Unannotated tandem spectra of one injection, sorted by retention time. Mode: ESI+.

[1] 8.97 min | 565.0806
MZ: 371.053,195.036,329.005,565.081,310.995,294.996
int: 1.00,0.23,0.15,0.09,0.04,0.03

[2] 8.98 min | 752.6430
MZ: 752.642,59.063,709.511,523.486,611.550,60.067,633.647,551.499,742.920,409.319,392.297,59.086,100.114,361.272,735.600
int: 1.00,0.12,0.04,0.03,0.03,0.02,0.02,0.01,0.01,0.01,0.01,0.01,0.01,0.01,0.01

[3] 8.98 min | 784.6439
MZ: 523.463,551.501,767.606,491.423,487.387,599.496,285.241,604.590,597.484,437.355,622.607,766.656,767.661,766.645,595.462,489.381,485.355,597.500,519.430,513.394,495.446,487.361
int: 1.00,0.65,0.34,0.26,0.26,0.25,0.21,0.21,0.17,0.16,0.16,0.16,0.14,0.14,0.13,0.11,0.11,0.09,0.09,0.09,0.09,0.09

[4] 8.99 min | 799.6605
MZ: 411.043,217.016,605.070,714.544,605.549,59.064,695.547,695.621,526.409,605.089,412.055,411.084,781.676,184.080,515.374,498.388,195.036
int: 1.00,0.68,0.34,0.22,0.16,0.16,0.15,0.12,0.10,0.07,0.07,0.07,0.06,0.06,0.05,0.05,0.05

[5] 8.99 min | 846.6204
MZ: 661.604,705.660,846.623,704.655,703.660,195.038,829.682,575.470,788.617
int: 1.00,0.77,0.58,0.09,0.06,0.04,0.03,0.02,0.02

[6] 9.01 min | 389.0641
MZ: 195.036,116.968,371.056,134.978,389.066
int: 1.00,0.34,0.19,0.06,0.06

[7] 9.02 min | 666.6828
MZ: 666.686,59.062,264.271,311.305,551.493,369.347,630.633,456.398,369.364,649.544,608.635,337.259
int: 1.00,0.12,0.05,0.04,0.04,0.03,0.02,0.02,0.02,0.02,0.02,0.01

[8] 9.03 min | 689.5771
MZ: 59.063,265.261,369.339
int: 1.00,0.18,0.10

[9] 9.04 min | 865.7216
MZ: 830.717,576.503,848.734,575.501,548.473,550.488,574.485,549.487,547.464,573.487,592.497,578.518,594.510,566.483,593.509,829.685,565.465,862.896,577.516,602.527,602.499,601.517
int: 1.00,0.83,0.58,0.48,0.45,0.43,0.32,0.27,0.23,0.17,0.14,0.13,0.12,0.10,0.07,0.07,0.06,0.06,0.05,0.05,0.05,0.05

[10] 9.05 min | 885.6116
MZ: 195.036,868.703,850.694,614.475,867.729,705.681,867.758,588.468,868.669,613.467,865.715,573.472,600.521,573.491,611.451,587.465,574.477,134.976,116.966,576.488,572.472,574.499
int: 1.00,0.36,0.27,0.22,0.21,0.20,0.13,0.13,0.11,0.11,0.08,0.08,0.07,0.07,0.07,0.07,0.06,0.06,0.06,0.05,0.05,0.05

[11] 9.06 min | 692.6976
MZ: 692.697,59.063,577.515,634.634,517.448,675.583,690.472,675.601
int: 1.00,0.14,0.12,0.01,0.01,0.01,0.01,0.01

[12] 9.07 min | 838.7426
MZ: 549.484,838.741,547.467,803.705,821.714,575.499,521.452,523.470,565.477,551.495,577.514
int: 1.00,0.57,0.45,0.19,0.15,0.10,0.09,0.05,0.03,0.03,0.02

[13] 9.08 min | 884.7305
MZ: 884.721,867.699,866.734,611.457,587.462,704.681,573.476,866.758,686.678,575.501,589.482,613.474,849.697,593.502,599.489,573.494,867.745,601.509,585.447,867.758,277.209,745.594
int: 1.00,0.34,0.16,0.11,0.10,0.10,0.09,0.07,0.06,0.05,0.05,0.05,0.04,0.04,0.04,0.04,0.04,0.04,0.03,0.03,0.03,0.03

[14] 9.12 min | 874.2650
MZ: 874.260,689.641,184.072,688.618,195.034,688.652,59.062,855.733,185.073,689.676,687.617,339.288,601.500,573.490,856.724,59.077,838.708,689.600,561.473
int: 1.00,0.63,0.35,0.12,0.12,0.09,0.08,0.06,0.05,0.04,0.04,0.04,0.03,0.03,0.03,0.02,0.02,0.02,0.02

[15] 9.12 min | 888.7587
MZ: 853.721,888.756,575.498,597.485,601.513,589.475,573.484,617.511,571.469,599.499,591.491,835.709,871.728,615.493,261.220,603.528,703.653
int: 1.00,0.69,0.23,0.13,0.10,0.10,0.09,0.08,0.07,0.06,0.06,0.05,0.04,0.03,0.03,0.02,0.02

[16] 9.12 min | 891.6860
MZ: 891.694,856.740,576.506,874.755,575.497,602.520,574.488,600.505,573.480,601.517,618.511,617.509,604.532,599.498,804.536,855.724,337.272,888.913,339.290,313.272,578.515,594.520
int: 1.00,0.38,0.16,0.14,0.12,0.11,0.09,0.06,0.05,0.05,0.05,0.04,0.03,0.02,0.02,0.02,0.02,0.02,0.02,0.02,0.01,0.01

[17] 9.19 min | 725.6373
MZ: 725.633,59.063,606.536,423.342,424.343,425.348,427.362,426.345,605.544,723.283,422.346,605.524,606.555,426.365,603.516,603.547
int: 1.00,0.19,0.03,0.03,0.02,0.02,0.02,0.01,0.01,0.01,0.01,0.01,0.01,0.01,0.01,0.01

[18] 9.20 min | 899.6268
MZ: 899.624,195.036,869.702,600.495,602.497,714.647,881.735,881.774,599.468,864.691,869.744,116.966,882.684,882.709,839.569,727.544,713.637,628.499,237.077,602.467,550.474,882.760
int: 1.00,0.85,0.22,0.13,0.10,0.09,0.09,0.09,0.07,0.06,0.06,0.06,0.04,0.04,0.04,0.04,0.04,0.04,0.04,0.04,0.03,0.03

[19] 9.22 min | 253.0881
MZ: 195.037,116.968,59.064,253.090,134.979,114.952,88.938,152.989
int: 1.00,0.75,0.40,0.10,0.07,0.03,0.03,0.02

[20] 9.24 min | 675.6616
MZ: 640.625,360.352,675.663,658.634
int: 1.00,0.77,0.18,0.04

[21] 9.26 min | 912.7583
MZ: 912.756,895.731,615.493,613.480,601.515,599.499,877.721,575.500,617.511,277.216,577.516,597.483,825.569,894.735,639.486
int: 1.00,0.61,0.41,0.29,0.25,0.09,0.07,0.04,0.04,0.03,0.03,0.03,0.01,0.01,0.01

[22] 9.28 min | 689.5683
MZ: 689.563,680.614,405.293,680.659,601.514,585.451,629.281,573.498,411.340
int: 1.00,0.37,0.07,0.04,0.02,0.02,0.01,0.01,0.01

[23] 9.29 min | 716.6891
MZ: 716.686,59.063,714.367,601.510
int: 1.00,0.45,0.02,0.01

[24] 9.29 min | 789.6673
MZ: 789.667,604.539,184.071,772.652,772.622,59.063,401.187,489.386,550.463,772.589,217.017,336.318,185.076,517.404,340.283,754.611,603.544,576.488
int: 1.00,0.49,0.19,0.08,0.07,0.06,0.06,0.04,0.03,0.03,0.03,0.03,0.03,0.02,0.02,0.01,0.01,0.01

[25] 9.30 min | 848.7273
MZ: 848.719,575.480,831.713,663.612,537.491,574.472,662.612,577.484,561.479,535.469,723.319,547.434,563.481,551.490,681.611,589.477,577.517,518.488,680.607,830.725,603.520,553.503
int: 1.00,0.43,0.34,0.31,0.10,0.08,0.06,0.06,0.06,0.06,0.05,0.05,0.04,0.04,0.04,0.04,0.04,0.04,0.04,0.04,0.03,0.03

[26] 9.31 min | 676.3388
MZ: 640.624,641.628,360.351,361.355
int: 1.00,0.30,0.26,0.03

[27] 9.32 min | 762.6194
MZ: 680.617,491.408,573.485,465.393,519.440,463.376,547.470,601.516,575.502,745.623,702.598,545.453
int: 1.00,0.59,0.44,0.35,0.17,0.11,0.10,0.07,0.06,0.06,0.06,0.04

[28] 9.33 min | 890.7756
MZ: 855.737,890.771,573.483,601.515,599.499,577.513,575.501,591.492,873.746,603.527,837.722,261.221,617.508,593.504,619.520,590.483,576.501,339.288,618.510
int: 1.00,0.73,0.30,0.29,0.24,0.22,0.19,0.12,0.11,0.11,0.09,0.07,0.06,0.05,0.03,0.03,0.03,0.02,0.02

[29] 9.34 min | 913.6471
MZ: 896.738,195.035,616.495,913.642,614.484,602.520,878.730,601.516,613.479,615.494,600.503,599.497,277.215,877.721,278.216,838.702,895.734,573.497,596.487,603.529,615.530,591.493
int: 1.00,0.80,0.67,0.63,0.63,0.46,0.32,0.31,0.30,0.23,0.14,0.10,0.10,0.07,0.06,0.06,0.06,0.06,0.05,0.05,0.04,0.04

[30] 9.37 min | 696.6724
MZ: 661.609,397.367,339.289,425.399,311.257,679.619
int: 1.00,0.40,0.35,0.10,0.07,0.06

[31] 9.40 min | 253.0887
MZ: 195.036,116.968,59.063,253.092,134.979,152.988,88.938,114.952
int: 1.00,0.79,0.40,0.10,0.07,0.04,0.03,0.03

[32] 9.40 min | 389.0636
MZ: 195.035,116.969,371.054,389.063,134.978,152.989
int: 1.00,0.30,0.19,0.08,0.05,0.02

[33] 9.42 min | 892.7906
MZ: 575.499,892.785,857.751,601.515,577.515,603.530,875.760,619.517,593.500,839.741,578.517,573.484,579.522,618.511
int: 1.00,0.85,0.80,0.65,0.46,0.45,0.27,0.08,0.05,0.05,0.03,0.03,0.02,0.02

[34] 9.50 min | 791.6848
MZ: 791.676,606.546,59.063,605.542,603.511,493.416,774.662,521.440,575.487,494.412,576.496,549.493,491.393,550.486,578.511,492.404,491.419,520.448,650.517,184.076,547.467,546.456
int: 1.00,0.59,0.08,0.07,0.06,0.05,0.05,0.05,0.04,0.04,0.04,0.03,0.03,0.03,0.03,0.03,0.03,0.03,0.02,0.02,0.02,0.02

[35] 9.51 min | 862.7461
MZ: 862.741,589.477,845.714,551.500,549.480,591.496,577.513,827.706,563.462,575.502,571.465,617.505,277.214,259.206,531.438,573.480,603.528,241.194,561.452
int: 1.00,0.69,0.34,0.30,0.20,0.12,0.11,0.10,0.09,0.07,0.06,0.04,0.04,0.03,0.03,0.02,0.02,0.02,0.02

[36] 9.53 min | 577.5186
MZ: 577.515,197.080,559.410,545.397,237.107,163.149,121.100,173.135,367.343,467.296,149.134,273.141,154.060,235.142,133.099,135.117,123.115,182.069,245.230,233.112,495.328,151.075
int: 1.00,0.30,0.04,0.04,0.02,0.02,0.02,0.02,0.02,0.02,0.02,0.02,0.02,0.02,0.02,0.01,0.01,0.01,0.01,0.01,0.01,0.01

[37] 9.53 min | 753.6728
MZ: 753.667,197.081,59.062,655.536,197.105,501.438
int: 1.00,0.19,0.12,0.05,0.01,0.01

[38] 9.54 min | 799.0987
MZ: 411.045,781.647,227.055,217.017,511.361,605.070,197.080,259.081,799.109,795.624,749.622,198.083,155.069,199.084,780.632,766.598,497.342,648.484,634.468,777.610,587.074,393.026
int: 1.00,0.63,0.59,0.53,0.50,0.35,0.23,0.19,0.17,0.16,0.14,0.14,0.09,0.07,0.07,0.05,0.05,0.03,0.03,0.03,0.03,0.03

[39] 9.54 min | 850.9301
MZ: 577.511,577.480,833.730,815.647,537.484,817.631,563.503,591.518,832.729,833.675,575.503,563.473,549.478,591.491,799.614,579.491,547.334,551.483,578.518,295.065,520.506,559.509
int: 1.00,1.00,0.85,0.83,0.83,0.64,0.48,0.47,0.42,0.38,0.38,0.36,0.35,0.34,0.29,0.28,0.28,0.26,0.25,0.25,0.24,0.22

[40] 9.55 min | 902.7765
MZ: 902.768,817.605,603.495,820.622,885.752,615.496,629.509,605.511,617.515,858.597,717.665,601.518,575.509,589.514,844.678,826.593,818.618,631.519,867.719,605.533,591.535,587.492
int: 1.00,0.54,0.29,0.24,0.24,0.14,0.14,0.13,0.12,0.10,0.10,0.09,0.08,0.08,0.06,0.05,0.05,0.05,0.04,0.04,0.04,0.04

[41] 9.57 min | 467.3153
MZ: 467.314,197.081,435.288,449.037,231.095,211.098,121.103,223.092,273.173,135.120,163.149,205.093,346.876,181.082,149.133,265.149,237.112,215.184,175.146,173.134,154.066,151.073
int: 1.00,0.45,0.12,0.07,0.06,0.05,0.04,0.04,0.04,0.03,0.03,0.03,0.03,0.03,0.03,0.03,0.03,0.02,0.02,0.02,0.02,0.02

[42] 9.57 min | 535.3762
MZ: 535.376,197.078,195.038,197.106,259.059,448.340,517.361,181.093,458.360,231.213,169.087,203.179,189.162,147.111,211.095,115.056,257.219,217.087,207.104,149.131
int: 1.00,0.23,0.12,0.07,0.06,0.05,0.04,0.04,0.04,0.04,0.03,0.03,0.03,0.02,0.02,0.01,0.01,0.01,0.01,0.01

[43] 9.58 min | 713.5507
MZ: 713.545,440.379,197.081,439.375,580.533,412.345,552.496,579.530,580.555,411.349,649.488,607.568,237.111,598.504,189.161,617.453,412.324,217.200,579.546,411.365,517.462,457.338
int: 1.00,0.19,0.18,0.12,0.11,0.08,0.08,0.05,0.04,0.04,0.03,0.03,0.03,0.02,0.02,0.02,0.02,0.02,0.02,0.02,0.02,0.01

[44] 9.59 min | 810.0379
MZ: 578.520,577.513,550.486,549.492,792.677,524.469,552.512,536.434,551.500,510.426
int: 1.00,0.33,0.19,0.08,0.08,0.05,0.05,0.03,0.03,0.02

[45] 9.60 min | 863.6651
MZ: 863.661,846.718,590.479,69.047,589.479,552.501,578.522,576.508,549.485,828.710,551.505,846.773,575.499,550.481,604.537,781.647,577.525,563.461,548.475,592.504,591.526,769.630
int: 1.00,0.11,0.10,0.09,0.05,0.05,0.04,0.03,0.03,0.03,0.02,0.02,0.02,0.02,0.02,0.02,0.02,0.02,0.01,0.01,0.01,0.01

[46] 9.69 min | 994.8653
MZ: 195.035,976.845,196.038,116.968,934.566,576.569,264.267,548.532,594.573,558.556,821.654
int: 1.00,0.38,0.12,0.06,0.05,0.05,0.03,0.02,0.02,0.02,0.02

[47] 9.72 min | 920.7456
MZ: 603.531,885.784,601.513,575.499,903.789,605.544,775.664,621.538,577.509,757.632,491.365,631.557,629.545,620.525,493.388
int: 1.00,0.30,0.15,0.11,0.11,0.11,0.06,0.05,0.03,0.03,0.02,0.02,0.02,0.02,0.02

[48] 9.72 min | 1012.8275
MZ: 1012.831,551.502,313.274,311.252,549.483,577.513,995.731,427.296,818.612,922.734,195.036,401.287,409.293,739.564,429.315,567.488,603.539,665.518,595.522,341.303,339.291,285.235
int: 1.00,0.12,0.11,0.04,0.04,0.03,0.03,0.03,0.03,0.02,0.02,0.02,0.02,0.01,0.01,0.01,0.01,0.01,0.01,0.01,0.01,0.01

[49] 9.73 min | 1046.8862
MZ: 1046.885,1028.878,602.583,264.267,630.613,427.302,628.600,604.606,620.593,584.574,612.601,610.590
int: 1.00,0.39,0.05,0.03,0.02,0.02,0.02,0.01,0.01,0.01,0.01,0.01

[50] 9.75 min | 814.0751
MZ: 795.672,184.072,651.644,264.265,197.077,796.627,265.264,237.116,731.705,577.508,207.995,615.646,796.654,633.646,489.486,396.362
int: 1.00,0.74,0.30,0.25,0.25,0.15,0.13,0.08,0.07,0.06,0.06,0.05,0.04,0.03,0.03,0.03

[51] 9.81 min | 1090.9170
MZ: 1072.902,1090.904,646.607,628.599,264.267,427.302,664.620,630.613,1055.892
int: 1.00,0.82,0.14,0.14,0.03,0.03,0.02,0.02,0.02

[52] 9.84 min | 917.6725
MZ: 917.685,618.512,604.537,900.767,617.509,195.035,603.531,835.672,616.499,882.751,606.546,897.683,615.495,572.479,620.525,600.505,601.511,598.488,882.779,597.478,571.459,596.473
int: 1.00,0.97,0.77,0.62,0.57,0.52,0.44,0.40,0.33,0.19,0.18,0.17,0.15,0.12,0.12,0.12,0.10,0.09,0.09,0.08,0.08,0.07

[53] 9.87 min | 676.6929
MZ: 659.650,339.343,338.340,321.315,322.319
int: 1.00,0.22,0.21,0.04,0.04

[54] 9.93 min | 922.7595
MZ: 922.765,577.514,605.545,777.678,603.530,575.500,467.370,493.385,503.406,477.392,479.405,737.649,491.369,887.797,766.655,776.673,653.554,905.806,439.375,507.365,735.633,576.500
int: 1.00,0.15,0.10,0.08,0.08,0.07,0.07,0.05,0.05,0.04,0.03,0.03,0.03,0.03,0.02,0.02,0.02,0.02,0.02,0.02,0.02,0.02

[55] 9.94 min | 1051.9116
MZ: 1051.910,184.073,1033.905,795.667,651.644,650.644,633.635,1030.890
int: 1.00,0.12,0.10,0.03,0.02,0.01,0.01,0.01

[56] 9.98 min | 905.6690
MZ: 823.671,905.668,606.498
int: 1.00,0.36,0.03

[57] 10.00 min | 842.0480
MZ: 824.744,656.560,431.351,842.045,569.440,523.467
int: 1.00,0.07,0.05,0.03,0.02,0.02

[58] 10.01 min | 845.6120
MZ: 574.486,573.484,548.471,547.469,828.710,600.504,599.500,572.473,546.457,550.489,602.519,549.484,545.454,576.503,571.469,810.700,575.500,601.516,263.237,843.017,827.704,311.257
int: 1.00,0.87,0.83,0.78,0.54,0.52,0.30,0.21,0.19,0.19,0.13,0.13,0.13,0.12,0.12,0.09,0.07,0.06,0.06,0.05,0.05,0.03

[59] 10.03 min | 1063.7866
MZ: 1045.910,237.082,619.618,264.268,618.622,601.608,195.035,1063.776,600.604
int: 1.00,0.23,0.06,0.05,0.04,0.04,0.03,0.03,0.03

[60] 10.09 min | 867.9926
MZ: 863.697,594.521,580.540,608.556,575.494,863.662,594.488,552.506,523.469
int: 1.00,0.51,0.43,0.35,0.34,0.32,0.26,0.25,0.08

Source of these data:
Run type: pooled QC
Method: positive ion mode
Title: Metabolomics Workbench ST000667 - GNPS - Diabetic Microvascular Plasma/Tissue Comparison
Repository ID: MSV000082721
